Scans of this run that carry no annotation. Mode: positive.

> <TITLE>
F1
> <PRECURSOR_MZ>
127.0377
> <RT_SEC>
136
{81.034, 6%};
{84.957, 53%};
{102.967, 6%};
{108.957, 10%};
{108.983, 11%};
{109.027, 10%};
{127.038, 100%}

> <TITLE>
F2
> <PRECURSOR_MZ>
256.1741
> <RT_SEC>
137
{89.054, 19%};
{133.081, 10%};
{159.132, 5%};
{161.015, 10%};
{208.961, 9%};
{210.094, 13%};
{211.110, 9%};
{215.007, 9%};
{231.919, 8%};
{232.958, 9%};
{239.022, 11%};
{239.149, 100%};
{240.148, 11%}

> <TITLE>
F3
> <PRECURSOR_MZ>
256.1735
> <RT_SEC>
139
{84.955, 13%};
{89.057, 11%};
{128.981, 10%};
{133.082, 19%};
{165.069, 8%};
{172.941, 5%};
{177.110, 9%};
{190.967, 16%};
{193.039, 9%};
{213.009, 6%};
{217.063, 6%};
{219.016, 10%};
{236.933, 7%};
{239.110, 10%};
{239.147, 100%};
{240.145, 6%}

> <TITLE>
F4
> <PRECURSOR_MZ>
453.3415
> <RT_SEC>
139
{100.110, 7%};
{156.031, 5%};
{198.999, 4%};
{209.161, 12%};
{227.174, 100%};
{228.177, 17%};
{244.976, 3%};
{249.156, 3%};
{280.851, 3%};
{311.111, 3%};
{315.177, 4%};
{329.135, 4%};
{359.023, 3%};
{391.911, 4%};
{396.972, 3%};
{424.812, 3%};
{453.337, 4%}

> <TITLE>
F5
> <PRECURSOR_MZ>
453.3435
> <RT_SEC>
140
{79.017, 4%};
{209.165, 9%};
{214.969, 6%};
{227.176, 100%};
{228.179, 16%};
{229.107, 4%};
{249.155, 14%};
{276.889, 3%};
{282.057, 4%};
{288.128, 3%};
{288.967, 8%};
{296.971, 4%};
{352.841, 2%};
{369.236, 3%};
{389.218, 5%};
{413.852, 5%};
{451.231, 4%};
{453.341, 6%}

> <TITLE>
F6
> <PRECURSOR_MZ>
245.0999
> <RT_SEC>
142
{126.046, 10%};
{134.013, 10%};
{135.118, 5%};
{150.953, 8%};
{213.092, 8%};
{217.000, 4%};
{220.972, 4%};
{224.930, 7%};
{227.130, 6%};
{228.179, 8%};
{245.098, 100%}

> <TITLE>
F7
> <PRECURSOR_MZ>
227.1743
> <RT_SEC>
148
{83.080, 1%};
{100.114, 26%};
{101.112, 2%};
{128.949, 1%};
{137.989, 2%};
{139.087, 3%};
{143.957, 2%};
{146.944, 2%};
{167.044, 2%};
{175.981, 2%};
{180.948, 2%};
{181.165, 1%};
{181.989, 2%};
{182.997, 2%};
{184.984, 2%};
{186.953, 4%};
{202.997, 1%};
{204.957, 2%};
{205.004, 3%};
{209.168, 11%};
{210.160, 1%};
{210.182, 2%};
{211.155, 1%};
{216.995, 2%};
{227.176, 100%}

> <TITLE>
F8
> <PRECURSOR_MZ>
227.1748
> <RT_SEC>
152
{89.022, 7%};
{100.110, 30%};
{101.109, 10%};
{105.932, 11%};
{128.950, 6%};
{141.976, 9%};
{167.995, 8%};
{168.024, 9%};
{171.995, 7%};
{172.019, 7%};
{176.017, 11%};
{183.014, 7%};
{192.911, 4%};
{200.073, 5%};
{209.170, 8%};
{210.162, 9%};
{211.134, 8%};
{219.018, 10%};
{221.056, 6%};
{227.176, 100%}

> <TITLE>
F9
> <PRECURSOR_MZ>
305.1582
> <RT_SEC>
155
{185.037, 5%};
{195.093, 8%};
{204.960, 7%};
{236.062, 11%};
{244.932, 9%};
{258.092, 7%};
{262.098, 7%};
{289.280, 5%};
{305.155, 100%}

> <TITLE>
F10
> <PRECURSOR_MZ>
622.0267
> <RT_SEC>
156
{128.002, 8%};
{203.994, 11%};
{208.906, 13%};
{243.104, 6%};
{244.920, 5%};
{246.901, 7%};
{248.915, 8%};
{250.916, 8%};
{271.935, 7%};
{283.908, 5%};
{296.942, 8%};
{307.956, 5%};
{329.964, 11%};
{331.927, 9%};
{336.885, 9%};
{342.998, 7%};
{351.958, 7%};
{415.968, 10%};
{418.412, 7%};
{432.816, 6%};
{455.983, 8%};
{477.984, 6%};
{480.977, 7%};
{526.941, 9%};
{540.003, 12%};
{558.023, 8%};
{566.818, 6%};
{622.031, 100%}

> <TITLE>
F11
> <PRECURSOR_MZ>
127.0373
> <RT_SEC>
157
{81.035, 6%};
{82.064, 8%};
{84.075, 5%};
{84.956, 25%};
{100.074, 12%};
{109.032, 14%};
{117.003, 9%};
{127.036, 100%}

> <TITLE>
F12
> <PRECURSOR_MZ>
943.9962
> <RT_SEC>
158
{338.119, 8%};
{571.239, 16%};
{585.848, 8%};
{587.883, 8%};
{656.846, 13%};
{672.323, 6%};
{765.464, 14%};
{787.435, 11%};
{794.681, 8%};
{832.743, 10%};
{845.935, 7%};
{856.924, 8%};
{883.871, 5%};
{940.967, 9%};
{943.989, 100%}

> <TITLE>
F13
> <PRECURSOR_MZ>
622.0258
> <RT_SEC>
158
{86.063, 16%};
{127.001, 10%};
{157.035, 14%};
{221.916, 10%};
{245.924, 7%};
{247.934, 6%};
{249.113, 7%};
{288.903, 7%};
{289.946, 12%};
{289.973, 10%};
{292.947, 8%};
{333.931, 8%};
{393.981, 11%};
{415.970, 8%};
{424.838, 11%};
{432.129, 11%};
{467.719, 7%};
{476.993, 8%};
{477.978, 9%};
{483.824, 10%};
{516.017, 7%};
{531.497, 18%};
{540.495, 12%};
{560.354, 11%};
{561.924, 8%};
{575.771, 7%};
{577.502, 10%};
{622.033, 100%}

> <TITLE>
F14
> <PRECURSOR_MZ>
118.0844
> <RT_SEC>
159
{89.004, 13%};
{118.085, 100%}

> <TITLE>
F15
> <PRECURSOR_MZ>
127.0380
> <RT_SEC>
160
{83.047, 5%};
{84.956, 19%};
{109.026, 31%};
{127.038, 100%}

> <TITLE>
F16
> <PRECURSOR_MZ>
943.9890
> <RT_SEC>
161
{182.097, 13%};
{226.988, 11%};
{252.015, 19%};
{276.931, 15%};
{290.844, 10%};
{310.852, 7%};
{342.107, 9%};
{465.803, 7%};
{490.003, 13%};
{490.840, 11%};
{538.664, 7%};
{564.899, 10%};
{580.734, 8%};
{643.830, 5%};
{731.392, 9%};
{752.002, 11%};
{800.076, 9%};
{863.599, 8%};
{868.818, 9%};
{868.994, 8%};
{922.039, 10%};
{924.040, 6%};
{940.997, 14%};
{943.990, 100%}

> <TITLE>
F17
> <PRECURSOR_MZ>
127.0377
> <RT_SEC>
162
{84.956, 9%};
{84.969, 7%};
{99.080, 14%};
{109.026, 22%};
{116.933, 11%};
{127.036, 100%}

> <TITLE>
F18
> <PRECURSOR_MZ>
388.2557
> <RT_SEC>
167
{89.058, 21%};
{133.082, 16%};
{156.983, 6%};
{176.034, 9%};
{195.125, 8%};
{200.111, 9%};
{202.970, 5%};
{207.041, 7%};
{221.137, 6%};
{253.079, 9%};
{266.036, 7%};
{276.992, 9%};
{277.055, 7%};
{286.988, 12%};
{290.065, 6%};
{309.210, 6%};
{324.059, 10%};
{327.214, 6%};
{356.129, 9%};
{371.092, 6%};
{371.130, 8%};
{371.167, 9%};
{371.225, 100%};
{371.825, 6%};
{372.210, 6%};
{373.231, 5%};
{385.047, 9%};
{388.256, 25%}

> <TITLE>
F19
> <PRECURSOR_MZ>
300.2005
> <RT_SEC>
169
{88.107, 3%};
{89.057, 10%};
{133.083, 23%};
{136.059, 2%};
{151.092, 3%};
{153.126, 3%};
{177.112, 10%};
{178.113, 3%};
{195.129, 4%};
{197.907, 2%};
{199.988, 3%};
{210.885, 5%};
{221.143, 7%};
{222.129, 4%};
{223.092, 3%};
{225.098, 3%};
{229.000, 4%};
{241.161, 2%};
{249.801, 2%};
{250.993, 3%};
{261.010, 3%};
{265.161, 2%};
{266.155, 3%};
{270.040, 3%};
{278.974, 3%};
{283.177, 100%};
{284.180, 17%}

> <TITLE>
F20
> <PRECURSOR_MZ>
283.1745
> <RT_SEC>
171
{89.058, 65%};
{107.068, 4%};
{133.084, 69%};
{134.066, 3%};
{138.932, 3%};
{151.095, 8%};
{155.000, 5%};
{168.105, 5%};
{177.111, 38%};
{186.967, 5%};
{195.117, 6%};
{239.126, 6%};
{239.147, 5%};
{265.215, 5%};
{267.144, 5%};
{272.963, 5%};
{283.171, 100%}

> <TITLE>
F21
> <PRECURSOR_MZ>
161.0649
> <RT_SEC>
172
{90.948, 3%};
{116.069, 3%};
{133.985, 4%};
{142.087, 5%};
{145.018, 7%};
{148.053, 12%};
{149.975, 6%};
{150.019, 6%};
{151.971, 5%};
{153.020, 3%};
{161.065, 100%}

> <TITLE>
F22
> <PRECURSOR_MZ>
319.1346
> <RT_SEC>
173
{123.115, 4%};
{151.004, 3%};
{177.017, 4%};
{188.976, 3%};
{193.051, 3%};
{224.989, 4%};
{238.983, 4%};
{244.053, 6%};
{251.077, 5%};
{256.045, 4%};
{257.062, 6%};
{258.106, 4%};
{261.035, 4%};
{264.961, 7%};
{278.987, 5%};
{291.966, 5%};
{297.115, 3%};
{301.082, 5%};
{317.104, 10%};
{317.144, 3%};
{319.136, 100%}

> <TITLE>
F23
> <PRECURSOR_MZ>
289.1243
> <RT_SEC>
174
{165.088, 22%};
{171.060, 7%};
{191.073, 6%};
{196.098, 13%};
{226.115, 8%};
{242.992, 7%};
{258.145, 7%};
{262.003, 11%};
{264.913, 7%};
{265.017, 13%};
{265.110, 14%};
{276.048, 5%};
{279.020, 6%};
{287.092, 8%};
{289.124, 100%}

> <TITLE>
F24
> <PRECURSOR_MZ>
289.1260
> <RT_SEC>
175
{151.072, 13%};
{165.086, 4%};
{204.977, 4%};
{208.094, 3%};
{231.934, 4%};
{246.993, 5%};
{249.063, 4%};
{258.137, 6%};
{287.105, 7%};
{289.125, 100%}

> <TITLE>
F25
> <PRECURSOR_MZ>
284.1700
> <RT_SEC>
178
{89.061, 15%};
{133.089, 32%};
{158.056, 11%};
{165.068, 13%};
{174.035, 9%};
{181.120, 7%};
{187.852, 7%};
{188.005, 9%};
{213.056, 10%};
{215.994, 8%};
{219.978, 10%};
{221.133, 10%};
{222.142, 15%};
{239.151, 100%};
{239.999, 8%};
{240.150, 9%};
{251.242, 10%};
{256.007, 10%};
{259.893, 9%};
{262.981, 10%};
{266.988, 12%};
{267.144, 72%};
{268.145, 17%};
{269.153, 16%};
{270.220, 6%};
{274.148, 15%};
{282.251, 8%};
{284.172, 31%}

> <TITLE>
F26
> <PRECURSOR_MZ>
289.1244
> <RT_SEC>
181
{109.062, 7%};
{118.085, 7%};
{151.070, 6%};
{165.089, 17%};
{189.070, 7%};
{195.107, 13%};
{219.014, 6%};
{242.045, 6%};
{242.996, 6%};
{260.012, 5%};
{271.004, 5%};
{289.124, 100%}

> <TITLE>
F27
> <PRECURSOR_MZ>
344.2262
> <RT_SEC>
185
{84.956, 2%};
{89.058, 24%};
{133.084, 10%};
{134.077, 3%};
{134.094, 3%};
{157.076, 3%};
{175.030, 3%};
{177.106, 2%};
{178.117, 4%};
{195.983, 2%};
{206.093, 4%};
{220.042, 2%};
{221.150, 2%};
{239.152, 2%};
{258.045, 2%};
{265.078, 2%};
{269.113, 2%};
{276.041, 2%};
{283.180, 3%};
{309.188, 5%};
{316.173, 3%};
{325.202, 2%};
{327.201, 100%};
{328.205, 14%};
{329.206, 4%};
{344.225, 12%}

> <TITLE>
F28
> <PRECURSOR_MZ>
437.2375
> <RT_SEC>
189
{200.095, 6%};
{206.987, 8%};
{216.050, 5%};
{217.025, 13%};
{240.958, 12%};
{247.944, 10%};
{265.090, 7%};
{284.856, 7%};
{286.967, 7%};
{294.024, 13%};
{297.027, 7%};
{317.072, 9%};
{326.009, 11%};
{335.202, 8%};
{376.982, 9%};
{385.129, 6%};
{437.236, 100%}

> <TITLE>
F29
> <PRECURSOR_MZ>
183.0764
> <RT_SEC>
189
{82.060, 4%};
{83.078, 5%};
{89.938, 4%};
{90.942, 6%};
{108.956, 5%};
{112.954, 4%};
{135.048, 6%};
{139.050, 10%};
{141.958, 32%};
{148.969, 5%};
{158.972, 5%};
{159.969, 26%};
{160.962, 4%};
{161.062, 5%};
{165.074, 4%};
{167.145, 6%};
{173.009, 3%};
{176.982, 4%};
{183.077, 100%}

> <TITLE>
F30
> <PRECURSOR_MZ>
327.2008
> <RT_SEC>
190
{89.059, 43%};
{90.057, 5%};
{97.023, 2%};
{107.080, 2%};
{133.084, 66%};
{134.089, 4%};
{135.102, 2%};
{136.962, 2%};
{176.944, 2%};
{177.112, 19%};
{178.115, 2%};
{221.130, 8%};
{223.935, 2%};
{239.144, 3%};
{240.152, 4%};
{246.095, 2%};
{247.052, 2%};
{261.077, 2%};
{283.179, 10%};
{292.078, 2%};
{293.153, 2%};
{311.084, 2%};
{311.174, 4%};
{312.172, 2%};
{312.696, 3%};
{313.278, 2%};
{316.958, 2%};
{327.203, 100%}

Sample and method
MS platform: maXis
Study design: Standards and controls accompanying a study of the metabolome of Belizean sediment. The runs include pure compound standards, a resin blank and sediment extracts made with different solvents.
Run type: blank
Method: maXis
Dataset: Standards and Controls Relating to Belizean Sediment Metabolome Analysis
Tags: Sediment metabolome
Accession: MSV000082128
